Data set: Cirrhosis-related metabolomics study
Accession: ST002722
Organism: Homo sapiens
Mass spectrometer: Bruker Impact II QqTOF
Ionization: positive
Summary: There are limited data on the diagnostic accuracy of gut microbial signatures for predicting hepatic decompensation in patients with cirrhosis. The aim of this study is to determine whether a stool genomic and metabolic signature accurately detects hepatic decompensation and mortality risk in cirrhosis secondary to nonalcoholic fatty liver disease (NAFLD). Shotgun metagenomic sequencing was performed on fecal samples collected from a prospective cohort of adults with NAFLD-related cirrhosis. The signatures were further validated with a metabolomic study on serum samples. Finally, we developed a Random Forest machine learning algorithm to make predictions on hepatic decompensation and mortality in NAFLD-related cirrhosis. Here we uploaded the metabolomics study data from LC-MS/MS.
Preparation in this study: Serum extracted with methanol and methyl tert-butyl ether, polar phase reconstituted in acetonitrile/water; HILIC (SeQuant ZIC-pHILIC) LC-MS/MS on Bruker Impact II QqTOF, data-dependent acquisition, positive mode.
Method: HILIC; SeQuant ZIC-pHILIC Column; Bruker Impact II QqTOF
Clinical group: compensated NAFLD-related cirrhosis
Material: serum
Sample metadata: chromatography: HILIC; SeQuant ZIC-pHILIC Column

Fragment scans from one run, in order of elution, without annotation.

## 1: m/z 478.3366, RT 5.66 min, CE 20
86.0968 ... 9%
95.0859 ... 2%
98.9851 ... 3%
104.1076 ... 100%
124.9998 ... 5%
155.0089 ... 3%
173.0197 ... 2%
181.0240 ... 3%
184.0726 ... 27%
240.0993 ... 4%
287.2382 ... 3%
337.2741 ... 7%
339.2899 ... 13%
340.2941 ... 3%
341.3058 ... 11%
361.2754 ... 2%
363.2896 ... 3%
462.3018 ... 2%
464.3104 ... 3%
478.3306 ... 4%

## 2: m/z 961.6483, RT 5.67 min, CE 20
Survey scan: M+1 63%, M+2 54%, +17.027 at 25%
494.3260 ... 2%
496.3404 ... 100%
497.3438 ... 27%
498.3460 ... 5%
524.3714 ... 5%
525.3742 ... 2%
961.6492 ... 17%

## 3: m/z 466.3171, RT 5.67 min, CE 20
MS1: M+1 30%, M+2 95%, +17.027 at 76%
76.0394 ... 5%
86.0967 ... 6%
104.1075 ... 86%
105.1107 ... 3%
124.9994 ... 2%
158.0800 ... 4%
184.0721 ... 100%
185.0751 ... 4%
209.1300 ... 2%
213.1633 ... 2%
227.1428 ... 3%
258.1102 ... 2%
285.2425 ... 4%
319.2415 ... 6%
320.2470 ... 2%
337.2537 ... 19%
338.2569 ... 5%
412.2851 ... 57%
413.2892 ... 17%
414.2970 ... 5%
430.2958 ... 34%
431.3014 ... 10%
432.3057 ... 3%
448.3064 ... 13%
449.3120 ... 4%
450.2997 ... 8%
464.3134 ... 5%
466.3208 ... 18%

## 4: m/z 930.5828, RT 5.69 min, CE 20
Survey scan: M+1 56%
468.3088 ... 3%
494.3236 ... 2%
496.3411 ... 100%
497.3434 ... 27%
498.3471 ... 4%
520.3426 ... 4%
522.3547 ... 6%
524.3704 ... 10%

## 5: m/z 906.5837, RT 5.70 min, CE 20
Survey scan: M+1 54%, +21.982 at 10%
494.3256 ... 2%
496.3412 ... 100%
497.3439 ... 25%
498.3455 ... 5%

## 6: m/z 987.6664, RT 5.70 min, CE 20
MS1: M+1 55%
104.1078 ... 7%
184.0732 ... 4%
494.3238 ... 4%
496.3395 ... 100%
497.3428 ... 20%
498.3455 ... 2%
510.3598 ... 5%
520.3406 ... 20%
521.3439 ... 6%
522.3557 ... 36%
523.3588 ... 13%
524.3717 ... 76%
525.3754 ... 25%
526.3732 ... 4%
599.4409 ... 13%
600.4421 ... 3%
985.6781 ... 2%
987.6553 ... 9%

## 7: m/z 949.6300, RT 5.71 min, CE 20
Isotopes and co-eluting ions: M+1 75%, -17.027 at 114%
466.3179 ... 3%
482.3279 ... 5%
482.3591 ... 3%
494.3262 ... 3%
496.3409 ... 100%
497.3439 ... 25%
498.3478 ... 5%
520.3391 ... 2%
949.6253 ... 7%

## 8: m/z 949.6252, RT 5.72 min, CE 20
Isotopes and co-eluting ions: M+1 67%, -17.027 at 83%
482.3248 ... 4%
482.3606 ... 2%
494.3237 ... 3%
496.3401 ... 100%
497.3427 ... 25%
498.3460 ... 4%
949.6284 ... 8%

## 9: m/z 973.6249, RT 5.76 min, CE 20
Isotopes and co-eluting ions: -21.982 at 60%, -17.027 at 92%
494.3239 ... 3%
496.3403 ... 100%
497.3436 ... 22%
498.3427 ... 3%
510.3612 ... 3%
520.3422 ... 5%
522.3547 ... 10%
523.3559 ... 3%
524.3706 ... 17%
525.3746 ... 4%
973.6254 ... 3%

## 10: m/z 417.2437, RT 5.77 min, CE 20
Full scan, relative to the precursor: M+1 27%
155.0090 ... 100%

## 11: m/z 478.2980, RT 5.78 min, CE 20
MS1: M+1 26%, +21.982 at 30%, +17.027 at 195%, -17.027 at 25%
81.0701 ... 5%
86.0966 ... 11%
93.0701 ... 3%
98.9847 ... 8%
104.1074 ... 100%
121.1003 ... 5%
124.9991 ... 5%
155.0090 ... 7%
173.0197 ... 11%
184.0722 ... 35%
203.1794 ... 4%
240.0990 ... 6%
269.2266 ... 5%
287.2370 ... 11%
288.2417 ... 4%
289.2526 ... 5%
337.2750 ... 14%
339.2903 ... 24%
340.2950 ... 5%
341.3064 ... 21%
361.2741 ... 11%
363.2918 ... 9%
441.2395 ... 5%
443.2609 ... 5%
462.2968 ... 5%
463.3041 ... 3%
464.3167 ... 8%
478.2935 ... 15%

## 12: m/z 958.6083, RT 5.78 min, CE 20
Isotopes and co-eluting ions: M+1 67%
494.3236 ... 2%
496.3406 ... 100%
497.3438 ... 33%
498.3486 ... 5%
520.3411 ... 5%
521.3462 ... 2%
522.3563 ... 17%
523.3600 ... 7%
524.3719 ... 39%
525.3749 ... 11%

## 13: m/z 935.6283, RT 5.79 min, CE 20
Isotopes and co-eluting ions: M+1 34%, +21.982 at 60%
496.3408 ... 100%
497.3436 ... 39%
498.3462 ... 11%
499.3553 ... 2%
522.3569 ... 12%
523.3606 ... 6%
524.3719 ... 37%
525.3744 ... 11%
526.3776 ... 2%

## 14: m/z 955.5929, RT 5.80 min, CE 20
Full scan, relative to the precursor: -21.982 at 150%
494.3264 ... 3%
496.3409 ... 100%
497.3446 ... 23%
498.3459 ... 5%
520.3411 ... 10%
521.3437 ... 3%
522.3571 ... 22%
523.3605 ... 5%
524.3730 ... 36%
525.3771 ... 8%
544.3394 ... 2%

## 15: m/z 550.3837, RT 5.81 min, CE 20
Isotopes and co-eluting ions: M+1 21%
104.1079 ... 84%
184.0715 ... 86%
185.0743 ... 15%
496.3398 ... 60%
547.3638 ... 15%
548.3687 ... 100%
550.3872 ... 97%

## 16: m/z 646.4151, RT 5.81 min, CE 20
184.0722 ... 48%
381.3148 ... 86%
399.3251 ... 100%
400.3308 ... 35%
415.3201 ... 68%
417.3372 ... 93%
418.3427 ... 34%
435.3493 ... 32%
453.3559 ... 38%
575.3538 ... 33%
593.3647 ... 34%
629.3865 ... 49%
630.3964 ... 31%
644.3857 ... 32%
646.4146 ... 62%

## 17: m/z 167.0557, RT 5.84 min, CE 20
110.0343 ... 90%
167.0562 ... 100%

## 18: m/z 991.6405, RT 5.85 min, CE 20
104.1077 ... 7%
184.0721 ... 10%
496.3398 ... 100%
497.3431 ... 28%
524.3739 ... 14%
525.3757 ... 5%
599.4390 ... 12%
989.6570 ... 44%

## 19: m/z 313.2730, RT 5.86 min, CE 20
313.2751 ... 100%

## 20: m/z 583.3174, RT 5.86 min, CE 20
104.1074 ... 66%
155.0098 ... 32%
184.0723 ... 57%
341.3056 ... 23%
355.2617 ... 21%
357.2749 ... 19%
524.3726 ... 41%
525.3781 ... 17%
566.3251 ... 100%
567.3268 ... 33%
568.3397 ... 56%

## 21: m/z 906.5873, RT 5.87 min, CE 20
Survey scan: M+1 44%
494.3241 ... 2%
496.3407 ... 100%
497.3436 ... 29%
498.3446 ... 5%

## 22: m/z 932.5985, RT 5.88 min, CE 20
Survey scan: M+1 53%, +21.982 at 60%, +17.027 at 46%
496.3405 ... 100%
497.3439 ... 33%
498.3464 ... 6%
520.3416 ... 3%
522.3565 ... 8%
523.3631 ... 2%
524.3715 ... 19%
525.3754 ... 5%

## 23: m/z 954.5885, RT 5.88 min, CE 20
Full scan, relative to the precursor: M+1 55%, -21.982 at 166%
496.3404 ... 100%
497.3442 ... 30%
498.3480 ... 7%
520.3425 ... 13%
521.3431 ... 3%
522.3568 ... 24%
523.3618 ... 4%
524.3724 ... 31%
525.3782 ... 6%
544.3443 ... 2%

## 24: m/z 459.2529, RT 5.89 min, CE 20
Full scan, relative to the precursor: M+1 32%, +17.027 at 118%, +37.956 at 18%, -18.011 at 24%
287.2371 ... 100%
342.3113 ... 60%
422.2807 ... 57%

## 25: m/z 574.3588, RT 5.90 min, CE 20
104.1074 ... 67%
184.0724 ... 68%
313.2755 ... 100%
314.2780 ... 26%
555.2939 ... 26%
572.3719 ... 58%
574.3622 ... 77%

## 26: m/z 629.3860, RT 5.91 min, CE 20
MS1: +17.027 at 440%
399.3276 ... 100%
416.3152 ... 45%
417.3375 ... 57%

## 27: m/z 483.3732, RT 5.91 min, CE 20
86.0966 ... 6%
104.1076 ... 100%
105.1114 ... 6%
125.0000 ... 4%
184.0718 ... 30%
341.3058 ... 13%
342.3100 ... 4%
412.2853 ... 6%
448.3059 ... 2%
464.3150 ... 5%
466.3163 ... 6%
467.3228 ... 2%
481.3492 ... 8%

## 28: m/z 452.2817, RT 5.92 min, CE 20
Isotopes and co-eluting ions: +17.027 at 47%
67.0541 ... 5%
81.0704 ... 12%
83.0854 ... 7%
95.0853 ... 18%
97.1015 ... 5%
98.9842 ... 20%
109.1007 ... 10%
121.1005 ... 5%
123.1161 ... 7%
135.1156 ... 6%
155.0091 ... 68%
173.0200 ... 22%
245.2258 ... 9%
263.2362 ... 37%
264.2404 ... 6%
265.2514 ... 10%
313.2730 ... 37%
314.2761 ... 5%
337.2741 ... 100%
338.2770 ... 23%
339.2893 ... 42%
340.2921 ... 9%
341.3060 ... 4%
417.2395 ... 47%
418.2423 ... 12%
419.2553 ... 41%
420.2589 ... 9%
436.2839 ... 6%

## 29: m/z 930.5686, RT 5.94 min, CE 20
494.3237 ... 2%
496.3397 ... 100%
497.3424 ... 30%
498.3461 ... 4%
520.3378 ... 4%
522.3561 ... 7%
524.3715 ... 13%
525.3746 ... 2%

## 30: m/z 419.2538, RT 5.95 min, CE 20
155.0085 ... 100%

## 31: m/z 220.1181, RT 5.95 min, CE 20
90.0555 ... 100%

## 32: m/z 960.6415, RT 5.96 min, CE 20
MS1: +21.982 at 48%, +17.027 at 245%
104.1076 ... 2%
496.3403 ... 67%
497.3441 ... 19%
498.3447 ... 5%
520.3445 ... 3%
522.3550 ... 22%
523.3581 ... 11%
524.3719 ... 100%
525.3743 ... 34%
526.3756 ... 5%

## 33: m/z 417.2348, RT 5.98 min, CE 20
155.0096 ... 100%

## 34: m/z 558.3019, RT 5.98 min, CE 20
104.1075 ... 36%
165.0911 ... 7%
184.0732 ... 27%
329.2114 ... 14%
347.2231 ... 100%
348.2254 ... 24%
349.2293 ... 5%
497.3460 ... 5%
540.3071 ... 6%
542.3259 ... 50%
543.3301 ... 19%
544.3388 ... 22%

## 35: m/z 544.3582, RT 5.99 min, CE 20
86.0958 ... 4%
104.1076 ... 94%
105.1111 ... 4%
184.0723 ... 100%
185.0757 ... 5%
258.1097 ... 3%
526.3254 ... 7%
528.3431 ... 4%
542.3259 ... 7%

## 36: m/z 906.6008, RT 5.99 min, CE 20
496.3410 ... 100%
497.3446 ... 30%
498.3489 ... 4%

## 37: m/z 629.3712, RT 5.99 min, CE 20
385.3123 ... 100%
399.3264 ... 38%
403.3235 ... 65%
416.3194 ... 43%
579.3491 ... 47%
597.3651 ... 33%

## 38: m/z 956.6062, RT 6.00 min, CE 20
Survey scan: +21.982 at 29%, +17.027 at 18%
496.3402 ... 100%
497.3439 ... 30%
498.3473 ... 5%
520.3393 ... 10%
521.3425 ... 4%
522.3550 ... 25%
523.3598 ... 8%
524.3716 ... 52%
525.3756 ... 13%

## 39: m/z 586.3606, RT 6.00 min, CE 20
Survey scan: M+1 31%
104.1078 ... 100%
184.0724 ... 97%
355.2646 ... 50%
357.2785 ... 100%
373.2761 ... 81%
566.3232 ... 86%
567.3293 ... 42%
568.3394 ... 92%
569.3441 ... 33%
570.3485 ... 37%
584.3363 ... 67%
586.3532 ... 93%

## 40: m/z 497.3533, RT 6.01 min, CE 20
86.0966 ... 3%
104.1074 ... 53%
105.1107 ... 3%
184.0721 ... 100%
185.0754 ... 5%
478.3300 ... 4%

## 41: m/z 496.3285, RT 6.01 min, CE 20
86.0966 ... 3%
104.1072 ... 53%
105.1106 ... 3%
184.0719 ... 100%
185.0753 ... 5%
478.3294 ... 4%

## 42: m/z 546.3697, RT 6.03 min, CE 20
86.0966 ... 6%
104.1077 ... 76%
105.1100 ... 4%
124.9995 ... 3%
184.0725 ... 87%
185.0761 ... 7%
258.1109 ... 3%
526.3307 ... 5%
528.3465 ... 4%
544.3415 ... 100%

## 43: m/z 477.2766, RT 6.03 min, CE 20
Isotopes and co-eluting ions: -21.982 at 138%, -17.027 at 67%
86.0965 ... 18%
95.0858 ... 28%
98.9845 ... 49%
104.1077 ... 100%
119.0852 ... 14%
121.1004 ... 16%
133.1001 ... 19%
155.0095 ... 43%
173.0202 ... 52%
175.1479 ... 14%
181.0244 ... 14%
184.0721 ... 30%
189.1624 ... 17%
203.1775 ... 38%
240.0989 ... 17%
269.2256 ... 45%
287.2363 ... 97%
288.2406 ... 24%
289.2501 ... 29%
337.2690 ... 18%
339.2896 ... 31%
361.2746 ... 88%
362.2780 ... 18%
363.2880 ... 43%
441.2410 ... 35%
443.2595 ... 21%
459.2494 ... 52%

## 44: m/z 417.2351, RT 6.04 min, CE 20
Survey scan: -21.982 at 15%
155.0091 ... 100%

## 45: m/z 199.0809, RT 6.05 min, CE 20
171.0870 ... 100%

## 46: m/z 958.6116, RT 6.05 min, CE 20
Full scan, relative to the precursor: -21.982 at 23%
104.1069 ... 2%
496.3408 ... 80%
497.3447 ... 34%
498.3489 ... 5%
520.3419 ... 8%
521.3447 ... 5%
522.3566 ... 41%
523.3585 ... 12%
524.3725 ... 100%
525.3730 ... 26%
526.3773 ... 5%
546.3541 ... 2%

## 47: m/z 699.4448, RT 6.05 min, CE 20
184.0720 ... 100%
685.4285 ... 8%
697.4340 ... 7%
699.4493 ... 17%

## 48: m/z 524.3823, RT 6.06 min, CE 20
86.0966 ... 3%
104.1073 ... 59%
105.1106 ... 4%
184.0720 ... 100%
185.0752 ... 6%
506.3606 ... 4%
522.3554 ... 25%

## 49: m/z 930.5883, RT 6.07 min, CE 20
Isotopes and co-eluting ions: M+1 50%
496.3406 ... 100%
497.3434 ... 30%
498.3492 ... 5%
520.3406 ... 3%
522.3551 ... 7%
523.3602 ... 2%
524.3713 ... 15%
525.3745 ... 3%

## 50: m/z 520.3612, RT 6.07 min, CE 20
86.0966 ... 3%
104.1074 ... 71%
105.1109 ... 2%
184.0724 ... 100%
185.0755 ... 3%
504.3461 ... 3%
506.3622 ... 3%

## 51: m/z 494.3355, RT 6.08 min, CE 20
86.0966 ... 2%
104.1073 ... 53%
105.1108 ... 2%
184.0721 ... 100%
185.0754 ... 4%
478.3296 ... 5%
